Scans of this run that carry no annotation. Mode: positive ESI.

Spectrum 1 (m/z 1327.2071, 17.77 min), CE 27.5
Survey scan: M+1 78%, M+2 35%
91.9506 : 23, 279.9097 : 9, 403.8104 : 9, 457.0282 : 7, 645.2081 : 8, 660.6277 : 100, 689.5676 : 34, 919.4997 : 10, 1038.4878 : 8

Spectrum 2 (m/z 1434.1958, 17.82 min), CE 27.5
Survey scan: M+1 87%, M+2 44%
183.1746 : 4, 439.3799 : 8, 519.4379 : 7, 541.4247 : 13, 582.5230 : 6, 657.3870 : 5, 715.5931 : 32, 741.6033 : 100

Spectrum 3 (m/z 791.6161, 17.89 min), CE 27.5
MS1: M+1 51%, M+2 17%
70.0937 : 12, 91.9497 : 23, 91.9545 : 15, 95.0862 : 15, 184.0748 : 13, 353.2487 : 18, 439.3817 : 31, 461.3635 : 26, 497.4185 : 14, 569.4557 : 19, 591.4414 : 36, 791.6201 : 100

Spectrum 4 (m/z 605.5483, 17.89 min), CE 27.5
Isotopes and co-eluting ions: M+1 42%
72.0420 : 8, 91.9501 : 19, 91.9555 : 11, 143.1827 : 9, 224.7595 : 8, 285.1662 : 9, 336.0838 : 10, 605.5482 : 100

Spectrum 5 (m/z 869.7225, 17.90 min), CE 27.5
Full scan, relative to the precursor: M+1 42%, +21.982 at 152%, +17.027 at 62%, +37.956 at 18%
67.0548 : 48, 71.0862 : 43, 77.9665 : 34, 81.0702 : 42, 91.9485 : 76, 91.9544 : 65, 95.0863 : 41, 179.1437 : 71, 181.8497 : 46, 184.0739 : 51, 277.2173 : 68, 613.4740 : 48, 717.0241 : 48, 869.7181 : 100

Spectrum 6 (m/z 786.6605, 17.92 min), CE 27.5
57.0705 : 5, 60.0293 : 2, 71.0857 : 3, 81.0703 : 4, 86.0966 : 3, 91.9511 : 11, 95.0861 : 5, 109.1018 : 4, 135.1179 : 2, 183.1755 : 8, 184.0742 : 100, 220.0378 : 3, 439.3795 : 13, 548.5911 : 2, 569.4561 : 3, 579.9326 : 2

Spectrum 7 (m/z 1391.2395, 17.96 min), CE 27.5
107.9931 : 2, 136.0268 : 2, 439.3801 : 2, 461.3625 : 3, 519.4429 : 5, 541.4247 : 6, 672.6287 : 100, 741.6033 : 63

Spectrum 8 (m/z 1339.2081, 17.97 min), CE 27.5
434.1091 : 19, 466.1042 : 20, 618.0615 : 19, 672.6290 : 100, 673.6337 : 97, 892.2990 : 23, 1323.7679 : 21

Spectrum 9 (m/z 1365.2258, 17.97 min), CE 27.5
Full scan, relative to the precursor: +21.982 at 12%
672.6276 : 68, 673.6318 : 100, 715.5906 : 22, 716.5905 : 24, 870.2933 : 21, 1295.5809 : 18

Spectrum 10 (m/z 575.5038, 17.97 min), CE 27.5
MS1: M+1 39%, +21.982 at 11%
55.0550 : 50, 57.0704 : 72, 67.0545 : 42, 81.0702 : 72, 91.9485 : 80, 91.9544 : 65, 95.0861 : 100, 216.0441 : 43, 575.5033 : 51

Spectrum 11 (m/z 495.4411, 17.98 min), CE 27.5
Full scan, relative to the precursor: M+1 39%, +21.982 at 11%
57.0705 : 29, 91.9515 : 100, 94.0634 : 28, 95.0863 : 40, 110.8447 : 33, 236.7778 : 46, 409.0714 : 39, 456.1659 : 37, 465.2578 : 37

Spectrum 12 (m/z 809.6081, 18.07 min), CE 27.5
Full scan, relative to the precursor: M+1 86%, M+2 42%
69.9136 : 34, 91.9498 : 65, 91.9547 : 55, 184.0751 : 100, 298.3568 : 42, 316.3901 : 47, 445.8018 : 43, 498.9266 : 45, 516.5244 : 51

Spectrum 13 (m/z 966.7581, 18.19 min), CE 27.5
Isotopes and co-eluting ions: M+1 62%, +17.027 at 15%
91.9537 : 36, 100.0801 : 15, 116.9007 : 19, 153.0923 : 22, 197.0821 : 100, 213.8076 : 17, 290.2022 : 19, 534.6832 : 20, 642.2463 : 19, 907.7603 : 22

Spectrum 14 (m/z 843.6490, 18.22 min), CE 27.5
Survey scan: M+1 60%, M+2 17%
66.8927 : 4, 91.9499 : 15, 173.9558 : 4, 184.0275 : 5, 184.0740 : 100, 187.2387 : 4, 285.8035 : 4, 407.9531 : 4, 512.4093 : 5, 781.6293 : 4, 843.6564 : 16

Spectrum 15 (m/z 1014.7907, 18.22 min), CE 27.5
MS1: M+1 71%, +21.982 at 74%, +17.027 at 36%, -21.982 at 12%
91.9529 : 38, 139.8641 : 9, 158.8768 : 8, 184.0735 : 12, 245.2048 : 8, 282.2805 : 100, 299.2078 : 8, 310.3114 : 77, 873.7611 : 9

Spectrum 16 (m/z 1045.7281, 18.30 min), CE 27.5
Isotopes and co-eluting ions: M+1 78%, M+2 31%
77.9091 : 31, 91.9488 : 100, 91.9550 : 66, 112.0303 : 35, 193.8430 : 41, 205.2033 : 33, 269.1673 : 40, 431.6761 : 46, 717.4803 : 75, 778.9805 : 38, 939.6722 : 36, 1045.7183 : 69

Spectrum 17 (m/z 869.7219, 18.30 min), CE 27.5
67.0551 : 32, 81.0708 : 56, 91.9484 : 70, 91.9542 : 82, 395.9791 : 39, 574.9396 : 38, 613.4836 : 100, 752.1801 : 40

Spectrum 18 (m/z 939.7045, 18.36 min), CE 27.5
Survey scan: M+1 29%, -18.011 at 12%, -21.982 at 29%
91.9493 : 23, 152.9516 : 12, 163.0175 : 9, 205.1992 : 11, 271.2577 : 9, 317.2099 : 100, 590.1279 : 11, 635.4661 : 28, 645.4794 : 11, 939.7090 : 57

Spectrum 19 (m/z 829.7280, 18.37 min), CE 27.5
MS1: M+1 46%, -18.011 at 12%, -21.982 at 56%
66.9147 : 17, 75.9332 : 17, 91.9518 : 97, 95.0860 : 23, 184.0744 : 100, 261.2227 : 38, 339.8024 : 20

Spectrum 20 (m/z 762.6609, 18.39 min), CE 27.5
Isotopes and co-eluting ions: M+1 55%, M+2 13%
67.0547 : 43, 71.0859 : 52, 81.0702 : 33, 85.1017 : 27, 91.9519 : 100, 95.0859 : 90, 107.0856 : 30, 109.1020 : 40, 123.1174 : 31, 183.1755 : 59, 184.0742 : 75, 201.0653 : 27, 257.2122 : 55, 299.9621 : 31, 439.3790 : 97, 460.4581 : 28, 467.4071 : 31, 489.3922 : 36, 575.5054 : 42

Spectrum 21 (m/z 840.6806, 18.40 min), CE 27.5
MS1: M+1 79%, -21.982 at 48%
81.0702 : 48, 91.9503 : 100, 184.2028 : 29, 277.8849 : 37, 324.3386 : 35, 488.3391 : 32, 669.0762 : 36, 739.0205 : 38, 779.6995 : 35

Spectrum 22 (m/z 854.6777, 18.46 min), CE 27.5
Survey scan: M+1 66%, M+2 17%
60.0561 : 74, 91.9526 : 100, 112.9528 : 35, 120.0769 : 30, 184.0745 : 56, 247.7971 : 29, 691.8777 : 38, 726.5380 : 30, 768.4894 : 33

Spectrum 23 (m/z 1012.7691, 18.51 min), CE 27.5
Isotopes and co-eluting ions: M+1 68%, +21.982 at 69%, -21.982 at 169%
91.9505 : 50, 120.9668 : 100, 186.8709 : 27, 224.2495 : 23, 402.2383 : 59, 731.5026 : 50

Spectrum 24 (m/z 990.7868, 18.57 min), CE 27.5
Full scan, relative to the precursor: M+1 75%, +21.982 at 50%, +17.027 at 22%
90.9771 : 10, 91.9479 : 15, 91.9542 : 19, 104.8719 : 6, 158.9644 : 14, 226.1636 : 6, 226.9532 : 16, 263.8513 : 8, 282.2801 : 100, 310.3123 : 18, 706.2747 : 7, 807.7394 : 7, 858.0314 : 7, 927.5560 : 10

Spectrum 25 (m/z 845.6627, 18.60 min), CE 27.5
91.9519 : 67, 184.0749 : 100, 237.9322 : 36, 507.1994 : 28, 789.6091 : 31, 845.6706 : 87

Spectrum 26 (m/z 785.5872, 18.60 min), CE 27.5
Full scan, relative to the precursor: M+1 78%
57.0704 : 3, 90.9774 : 10, 91.9528 : 15, 183.1749 : 4, 184.0746 : 17, 302.8765 : 5, 321.2243 : 5, 387.7196 : 4, 439.3810 : 6, 461.3635 : 5, 467.4095 : 16, 489.3936 : 17, 495.4418 : 13, 517.4227 : 12, 591.4109 : 4, 717.6040 : 100, 739.2463 : 5

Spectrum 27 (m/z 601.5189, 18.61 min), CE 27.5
67.0547 : 38, 69.0703 : 72, 81.0701 : 100, 83.0860 : 58, 91.9512 : 100, 95.0859 : 66, 107.0860 : 40, 109.1018 : 38, 131.9143 : 37, 148.0443 : 34, 227.2655 : 40, 601.5235 : 73

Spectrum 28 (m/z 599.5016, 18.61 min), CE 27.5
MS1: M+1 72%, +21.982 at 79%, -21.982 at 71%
67.0547 : 34, 81.0703 : 46, 91.9505 : 100, 95.0859 : 38, 110.9439 : 33

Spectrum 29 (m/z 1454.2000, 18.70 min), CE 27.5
181.1760 : 72, 597.1505 : 83, 863.6223 : 95, 1169.1573 : 100, 1271.2344 : 88, 1308.5396 : 94

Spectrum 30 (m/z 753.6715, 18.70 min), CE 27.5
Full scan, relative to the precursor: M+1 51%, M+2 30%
91.9507 : 100, 184.0741 : 30, 233.1004 : 18, 590.6871 : 19, 616.9447 : 20

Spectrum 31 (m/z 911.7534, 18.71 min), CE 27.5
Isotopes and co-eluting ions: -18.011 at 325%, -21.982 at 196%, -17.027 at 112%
80.9483 : 90, 91.9488 : 100, 91.9549 : 79, 204.8474 : 40, 205.0442 : 41, 269.9486 : 36, 475.3979 : 35, 492.2708 : 37, 754.7491 : 38

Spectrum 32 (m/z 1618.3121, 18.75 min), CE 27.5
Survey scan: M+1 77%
141.9680 : 10, 150.9445 : 10, 184.2315 : 10, 378.3297 : 16, 579.1758 : 14, 764.3565 : 16, 819.3375 : 16, 897.7001 : 100, 982.4882 : 19

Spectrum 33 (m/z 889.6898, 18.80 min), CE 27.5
79.8967 : 13, 91.9520 : 100, 95.1166 : 11, 165.9666 : 13, 200.8646 : 13, 259.2081 : 13, 289.1786 : 48, 291.0769 : 14, 388.8871 : 13, 889.6910 : 31

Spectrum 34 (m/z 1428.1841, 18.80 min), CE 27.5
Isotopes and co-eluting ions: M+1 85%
128.0074 : 74, 165.7941 : 88, 219.7625 : 78, 300.2929 : 78, 329.2680 : 89, 345.1141 : 95, 637.5939 : 87, 748.5552 : 97, 1089.8782 : 100

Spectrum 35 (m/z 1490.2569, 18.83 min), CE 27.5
325.8937 : 4, 372.1338 : 4, 428.3091 : 5, 467.4081 : 6, 489.3889 : 7, 513.3995 : 6, 515.4065 : 6, 541.4274 : 10, 716.8624 : 5, 717.6038 : 6, 743.6188 : 49, 769.5063 : 7, 769.6350 : 100, 795.6520 : 50

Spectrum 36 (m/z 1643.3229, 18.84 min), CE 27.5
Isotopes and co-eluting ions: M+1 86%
124.6087 : 10, 127.3828 : 12, 192.3201 : 13, 411.3486 : 19, 474.9999 : 22, 870.3408 : 24, 919.1975 : 23, 947.7105 : 100, 948.7246 : 87, 1518.7653 : 27, 1621.2261 : 25

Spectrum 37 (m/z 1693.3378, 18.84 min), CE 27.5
148.7693 : 16, 153.6859 : 19, 154.6596 : 17, 172.3094 : 15, 186.5511 : 15, 205.1893 : 23, 669.4859 : 39, 670.4848 : 26, 681.0725 : 33, 766.9904 : 29, 948.7027 : 29, 997.7281 : 100, 998.7386 : 88

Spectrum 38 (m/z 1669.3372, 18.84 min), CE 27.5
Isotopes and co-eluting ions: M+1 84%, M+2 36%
115.5380 : 17, 151.4067 : 18, 180.7611 : 17, 204.5477 : 19, 219.1216 : 17, 364.3393 : 22, 384.0872 : 22, 470.1399 : 25, 551.0715 : 24, 740.3403 : 30, 947.7183 : 100, 948.7290 : 57

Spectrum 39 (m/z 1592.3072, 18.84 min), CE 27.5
119.5673 : 45, 176.5857 : 37, 276.2978 : 59, 490.2396 : 64, 845.6747 : 67, 897.6942 : 100, 1041.1560 : 82, 1048.2452 : 77

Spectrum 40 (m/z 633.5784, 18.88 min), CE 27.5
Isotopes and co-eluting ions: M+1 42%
55.0520 : 5, 91.9505 : 39, 93.0374 : 5, 94.1077 : 4, 111.1332 : 5, 490.7863 : 6, 633.5795 : 100

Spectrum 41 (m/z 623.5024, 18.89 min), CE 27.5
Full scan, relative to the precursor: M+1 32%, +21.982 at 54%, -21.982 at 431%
67.0548 : 34, 73.0844 : 33, 81.0702 : 77, 91.9505 : 100, 95.0861 : 52, 227.7484 : 40, 237.2885 : 40, 313.1654 : 44, 314.3679 : 38, 429.0411 : 42, 444.0545 : 43

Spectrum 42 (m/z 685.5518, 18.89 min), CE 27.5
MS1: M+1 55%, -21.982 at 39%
52.3759 : 9, 56.7993 : 9, 75.2921 : 11, 91.9517 : 40, 250.5246 : 10, 317.2090 : 100, 685.5547 : 48

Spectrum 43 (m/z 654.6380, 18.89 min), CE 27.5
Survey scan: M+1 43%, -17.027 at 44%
55.0197 : 81, 104.8687 : 80, 197.2025 : 96, 265.2351 : 100, 304.7173 : 94, 313.3174 : 87, 365.9276 : 92, 373.6855 : 84, 405.8111 : 89, 595.6459 : 99

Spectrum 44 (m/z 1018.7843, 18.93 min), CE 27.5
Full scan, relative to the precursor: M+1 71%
70.9226 : 28, 79.0546 : 39, 81.0701 : 54, 91.0547 : 86, 91.9476 : 60, 91.9539 : 100, 93.0705 : 58, 105.0703 : 53, 119.0862 : 47, 131.0863 : 68, 144.0591 : 39, 145.1017 : 33, 158.1898 : 34, 203.1810 : 40, 208.9972 : 38, 276.1540 : 41, 282.2809 : 73, 327.1864 : 38, 916.5842 : 41

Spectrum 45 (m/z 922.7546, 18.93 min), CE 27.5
86.0689 : 20, 91.9493 : 100, 239.2057 : 26, 319.2255 : 36, 542.9440 : 28, 640.4994 : 30, 654.1565 : 25

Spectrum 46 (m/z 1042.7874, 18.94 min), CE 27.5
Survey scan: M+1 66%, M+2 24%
91.9515 : 57, 95.0859 : 26, 184.0742 : 100, 185.8233 : 34, 310.3126 : 36, 444.0246 : 35, 450.0551 : 30, 751.1499 : 33, 997.2825 : 32

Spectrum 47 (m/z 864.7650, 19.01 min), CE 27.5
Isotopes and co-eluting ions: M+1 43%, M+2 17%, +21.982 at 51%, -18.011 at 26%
91.9541 : 100, 206.0316 : 37, 448.8988 : 38, 551.5041 : 59

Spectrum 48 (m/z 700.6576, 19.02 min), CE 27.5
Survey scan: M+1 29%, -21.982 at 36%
84.9951 : 13, 91.9530 : 41, 158.9296 : 16, 164.8936 : 13, 317.9892 : 16, 469.0500 : 14, 564.1972 : 15, 700.6564 : 100

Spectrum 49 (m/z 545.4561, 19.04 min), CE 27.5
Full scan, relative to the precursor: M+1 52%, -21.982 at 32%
91.9528 : 100, 121.1022 : 32, 149.8703 : 26, 260.9292 : 25

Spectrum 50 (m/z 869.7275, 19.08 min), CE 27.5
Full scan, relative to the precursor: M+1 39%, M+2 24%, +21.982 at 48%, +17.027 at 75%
91.9538 : 100, 107.9674 : 31, 135.1174 : 39, 206.1088 : 38, 367.3631 : 38, 509.3487 : 38, 531.4269 : 38, 824.0020 : 46

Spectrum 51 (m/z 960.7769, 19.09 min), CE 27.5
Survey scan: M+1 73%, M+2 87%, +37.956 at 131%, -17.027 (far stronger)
91.9497 : 100, 91.9558 : 34, 131.9049 : 21, 479.2414 : 24, 747.1263 : 27, 862.4067 : 24, 920.1451 : 25

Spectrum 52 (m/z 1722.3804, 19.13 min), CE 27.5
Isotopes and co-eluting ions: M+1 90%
137.3202 : 15, 165.5927 : 19, 198.9853 : 20, 223.0248 : 20, 324.2435 : 24, 923.7149 : 100, 1256.1815 : 40, 1586.7599 : 33

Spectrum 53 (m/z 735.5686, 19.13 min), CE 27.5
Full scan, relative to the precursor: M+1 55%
64.0037 : 5, 91.9523 : 55, 116.9681 : 6, 216.7656 : 6, 347.2346 : 6, 367.2255 : 100, 426.3964 : 6, 735.5712 : 56

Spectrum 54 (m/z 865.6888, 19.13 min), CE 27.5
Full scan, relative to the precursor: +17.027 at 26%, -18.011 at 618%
90.9457 : 17, 91.9518 : 58, 109.8469 : 22, 317.2095 : 35, 338.7146 : 23, 386.2316 : 18, 503.2444 : 20, 511.8156 : 20, 865.6980 : 100

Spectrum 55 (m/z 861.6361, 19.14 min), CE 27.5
91.9485 : 100, 91.9544 : 74, 123.9939 : 51, 125.8291 : 41, 184.0748 : 80, 231.8184 : 49, 261.1942 : 46, 271.2195 : 46, 448.0896 : 48, 479.1464 : 47, 540.5944 : 61, 550.4957 : 58, 597.4361 : 63, 762.3418 : 49, 827.3638 : 51

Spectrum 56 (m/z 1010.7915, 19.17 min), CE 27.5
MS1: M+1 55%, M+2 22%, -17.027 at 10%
80.0787 : 12, 91.9535 : 100, 124.9250 : 12, 131.1554 : 10, 464.1634 : 12, 582.9856 : 13

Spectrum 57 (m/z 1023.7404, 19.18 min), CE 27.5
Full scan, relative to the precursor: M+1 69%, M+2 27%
91.9519 : 100, 98.9941 : 17, 215.2439 : 22, 333.3538 : 26, 693.4873 : 45, 1023.7407 : 89

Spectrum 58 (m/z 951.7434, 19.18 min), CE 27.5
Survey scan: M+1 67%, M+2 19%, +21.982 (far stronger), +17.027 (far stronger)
67.0545 : 58, 81.0704 : 58, 91.9496 : 52, 91.9546 : 40, 93.0707 : 42, 95.0860 : 100, 117.0694 : 38, 119.0866 : 37, 121.1020 : 50, 133.1020 : 48, 147.1177 : 48, 151.9918 : 37, 161.1330 : 57, 313.8795 : 41, 337.2729 : 79, 339.8236 : 38, 445.4591 : 45, 501.2115 : 42, 545.2612 : 41, 569.9418 : 38, 801.9588 : 38, 951.7365 : 81

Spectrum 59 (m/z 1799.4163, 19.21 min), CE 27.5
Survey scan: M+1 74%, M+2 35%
146.2600 : 28, 157.8439 : 36, 460.3831 : 42, 493.8401 : 47, 897.7031 : 58, 898.6909 : 100, 923.6964 : 75, 973.7250 : 98, 1369.4039 : 53, 1564.9591 : 73, 1620.4165 : 68

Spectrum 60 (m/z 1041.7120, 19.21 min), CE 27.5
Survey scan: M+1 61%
91.9530 : 100, 272.2101 : 24, 381.4248 : 23, 970.5800 : 24, 973.7275 : 57, 1038.3658 : 25

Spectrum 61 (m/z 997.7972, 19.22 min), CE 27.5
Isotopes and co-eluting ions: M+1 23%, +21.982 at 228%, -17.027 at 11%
91.9506 : 100, 133.1712 : 21, 184.0739 : 49, 266.0416 : 28

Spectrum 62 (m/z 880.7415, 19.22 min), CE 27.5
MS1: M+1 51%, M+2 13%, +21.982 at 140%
79.0547 : 26, 91.9493 : 100, 100.0269 : 29, 119.0860 : 32, 127.8373 : 30, 184.0731 : 56, 219.0645 : 32, 273.8134 : 30, 277.1092 : 30, 386.3942 : 36, 559.4711 : 40, 630.5646 : 33, 728.0435 : 38

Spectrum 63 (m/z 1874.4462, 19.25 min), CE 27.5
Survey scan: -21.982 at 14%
173.3733 : 8, 225.7065 : 12, 403.8651 : 16, 507.3218 : 13, 645.4907 : 32, 669.4891 : 22, 707.7386 : 15, 923.7114 : 63, 924.7164 : 33, 973.7244 : 100, 974.7341 : 55

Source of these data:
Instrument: Thermo Q Exactive Orbitrap
Run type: pooled QC
Run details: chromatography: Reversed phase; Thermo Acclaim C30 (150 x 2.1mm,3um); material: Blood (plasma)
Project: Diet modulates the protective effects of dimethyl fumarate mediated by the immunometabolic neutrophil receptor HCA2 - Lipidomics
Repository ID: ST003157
